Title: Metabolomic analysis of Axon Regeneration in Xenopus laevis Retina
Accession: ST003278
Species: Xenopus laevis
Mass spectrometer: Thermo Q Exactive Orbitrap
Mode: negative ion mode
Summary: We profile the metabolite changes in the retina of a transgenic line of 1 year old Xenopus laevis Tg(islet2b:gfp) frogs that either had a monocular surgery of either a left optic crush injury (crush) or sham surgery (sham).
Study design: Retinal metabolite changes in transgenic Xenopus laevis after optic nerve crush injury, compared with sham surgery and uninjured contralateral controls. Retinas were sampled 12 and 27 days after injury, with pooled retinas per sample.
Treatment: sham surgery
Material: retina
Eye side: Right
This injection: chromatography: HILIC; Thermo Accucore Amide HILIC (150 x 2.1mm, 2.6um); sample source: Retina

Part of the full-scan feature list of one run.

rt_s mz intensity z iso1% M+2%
186 91.8757 6.2e3 - - -
186 209.0040 6.1e3 - - -
187 193.8152 3.0e5 - - -
187 155.8735 2.7e5 - - -
187 224.8268 2.4e5 - - -
187 207.8366 2.3e5 - - -
187 205.8395 2.2e5 - - -
187 336.0784 2.1e5 1 12 -
187 190.9280 1.8e5 - - -
187 146.9652 1.7e5 - - -
187 191.8548 1.2e5 - - -
187 352.0733 1.1e5 - - -
187 186.0015 9.6e4 1 10 -
187 157.8717 9.4e4 - - -
187 178.8150 8.7e4 - - -
187 221.8005 8.5e4 - - -
187 156.0560 7.9e4 - - -
187 200.8051 7.8e4 - - -
187 223.7983 7.5e4 - - -
187 209.8336 6.9e4 - - -
187 328.1284 6.8e4 - - -
187 176.8168 6.6e4 - - -
187 185.8653 6.5e4 - - -
187 249.0996 6.5e4 - - -
187 128.9587 6.1e4 - - -
187 119.9460 5.8e4 - - -
187 220.8141 5.6e4 - - -
187 157.8704 5.5e4 - - -
187 345.1839 4.7e4 - - -
187 139.0011 4.6e4 - - -
187 180.9727 4.5e4 - - -
187 186.8972 4.4e4 - - -
187 212.8845 4.3e4 - - -
187 207.9184 4.3e4 - - -
187 159.8781 4.3e4 - - -
187 180.8991 4.2e4 - - -
187 225.7957 4.2e4 - - -
187 436.0721 4.1e4 - - -
187 314.1128 4.0e4 1 16 -
187 158.8460 3.8e4 - - -
187 219.8553 3.6e4 - - -
187 159.8687 3.5e4 - - -
187 141.8673 3.3e4 - - -
187 167.9312 2.7e4 - - -
187 197.8894 2.6e4 - - -
187 248.9607 2.6e4 - - -
187 161.8752 2.5e4 - - -
187 222.8113 2.4e4 - - -
187 220.8345 2.4e4 - - -
187 208.9876 2.2e4 - - -
187 177.8443 2.1e4 - - -
187 273.8276 2.0e4 - - -
187 180.8131 2.0e4 - - -
187 240.9021 2.0e4 - - -
187 166.8325 2.0e4 - - -
187 213.8830 1.9e4 - - -
187 109.9986 1.8e4 - - -
187 197.9629 1.7e4 - - -
187 233.8085 1.7e4 - - -
187 161.8417 1.7e4 - - -
187 243.8995 1.6e4 - - -
187 110.9747 1.5e4 - - -
187 168.8866 1.5e4 - - -
187 203.8442 1.4e4 - - -
187 145.9489 1.3e4 - - -
187 316.9484 1.2e4 - - -
187 145.9409 1.0e4 - - -
187 180.8778 1.0e4 - - -
187 196.8926 9.1e3 - - -
187 201.8214 9.1e3 - - -
187 332.1234 8.8e3 - - -
187 206.7888 8.3e3 - - -
187 199.8866 7.5e3 - - -
187 179.9801 7.3e3 - - -
187 438.2439 6.9e3 - - -
187 189.8648 6.5e3 - - -
187 113.0167 6.0e3 - - -
188 241.8991 2.0e5 - - -
190 92.0059 1.9e5 - - -
192 135.0303 3.0e5 - - -
192 222.8297 2.3e5 - - -
192 255.8224 2.3e5 - - -
192 224.8268 2.2e5 - - -
192 107.9927 1.9e5 - - -
192 191.8547 1.9e5 - - -
192 156.0560 1.8e5 - - -
192 82.9707 1.8e5 - - -
192 336.0783 1.7e5 - - -
192 391.1895 1.5e5 1 19 -
192 260.1408 1.4e5 - - -
192 165.0005 1.4e5 - - -
192 84.9500 1.3e5 - - -
192 246.1249 1.3e5 1 16 -
192 232.1091 1.3e5 - - -
192 105.0182 1.2e5 - - -
192 68.9945 1.2e5 - - -
192 185.8652 1.1e5 - - -
192 345.1839 9.8e4 1 15 -
192 128.9586 9.5e4 - - -
192 146.9378 8.8e4 - - -
192 138.8593 8.6e4 - - -
192 114.0163 8.3e4 - - -
192 226.8239 8.1e4 - - -
192 328.1283 7.5e4 1 32 -
192 249.0995 7.1e4 - - -
192 159.8687 6.6e4 - - -
192 203.7988 6.3e4 - - -
192 135.0749 6.3e4 - - -
192 228.9940 5.9e4 - - -
192 139.0011 5.9e4 - - -
192 141.8672 5.6e4 - - -
192 287.1518 5.6e4 - - -
192 264.1357 5.5e4 - - -
192 180.9726 5.3e4 - - -
192 314.1127 5.3e4 - - -
192 212.8844 5.2e4 - - -
192 89.0232 4.6e4 - - -
192 129.0548 4.1e4 - - -
192 166.8326 4.0e4 - - -
192 381.1606 4.0e4 - - -
192 197.0313 3.8e4 - - -
192 164.0041 3.4e4 - - -
192 182.8962 3.4e4 - - -
192 182.9880 3.4e4 - - -
192 143.8642 3.4e4 - - -
192 161.8751 3.2e4 - - -
192 206.0125 3.2e4 - - -
192 293.1764 3.1e4 - - -
192 179.9023 2.9e4 - - -
192 231.9316 2.9e4 - - -
192 138.0188 2.9e4 - - -
192 175.9804 2.6e4 - - -
192 88.0028 2.6e4 - - -
192 103.0138 2.6e4 - - -
192 84.0079 2.3e4 - - -
192 164.1016 2.2e4 - - -
192 158.9779 2.2e4 - - -
192 87.7308 2.2e4 - - -
192 418.0814 2.1e4 - - -
192 118.0036 2.1e4 - - -
192 287.0782 2.1e4 - - -
192 249.9420 2.0e4 - - -
192 238.8583 1.9e4 - - -
192 298.9434 1.9e4 - - -
192 153.9914 1.9e4 - - -
192 131.0354 1.8e4 - - -
192 75.0075 1.8e4 - - -
192 215.1319 1.7e4 - - -
192 408.1794 1.7e4 - - -
192 87.7297 1.6e4 - - -
192 318.0876 1.6e4 - - -
192 281.1260 1.5e4 - - -
192 180.8776 1.5e4 - - -
192 308.1716 1.4e4 - - -
192 117.0196 1.4e4 - - -
192 218.9858 1.2e4 - - -
192 433.2362 1.2e4 - - -
192 187.0035 1.2e4 - - -
192 87.7325 1.1e4 - - -
192 115.0390 1.1e4 - - -
192 850.5614 1.0e4 - - -
192 87.7344 6.7e3 - - -
193 257.8195 2.4e5 - - -
193 212.9789 2.0e5 - - -
193 207.8365 1.6e5 - - -
193 148.0066 1.6e5 - - -
193 244.9854 1.4e5 - - -
193 189.9311 1.3e5 - - -
193 144.9909 9.1e4 - - -
193 135.9701 8.3e4 - - -
193 158.8460 8.2e4 - - -
193 180.8990 8.1e4 - - -
193 194.9882 6.7e4 - - -
193 170.8702 6.0e4 - - -
193 181.0362 5.7e4 - - -
193 126.9349 5.1e4 - - -
193 344.9793 4.7e4 - - -
193 178.8797 4.5e4 - - -
193 128.9320 4.2e4 - - -
193 117.0183 4.1e4 - - -
193 168.9888 3.9e4 - - -
193 172.8672 3.3e4 - - -
193 145.0498 2.9e4 - - -
193 145.9409 2.8e4 - - -
193 158.0716 2.5e4 - - -
193 250.1117 2.0e4 - - -
193 121.0034 1.8e4 - - -
193 298.0968 1.8e4 - - -
193 245.9475 1.7e4 - - -
193 111.0189 1.7e4 - - -
193 204.7913 1.7e4 - - -
193 131.0340 1.5e4 - - -
193 182.0220 1.0e4 - - -
193 174.9553 1.0e4 - - -
193 262.1200 1.0e4 - - -
193 238.0931 7.4e3 - - -
193 171.8702 7.2e3 - - -
194 87.7259 4.2e4 - - -
194 258.9850 2.7e4 - - -
194 87.7286 2.2e4 - - -
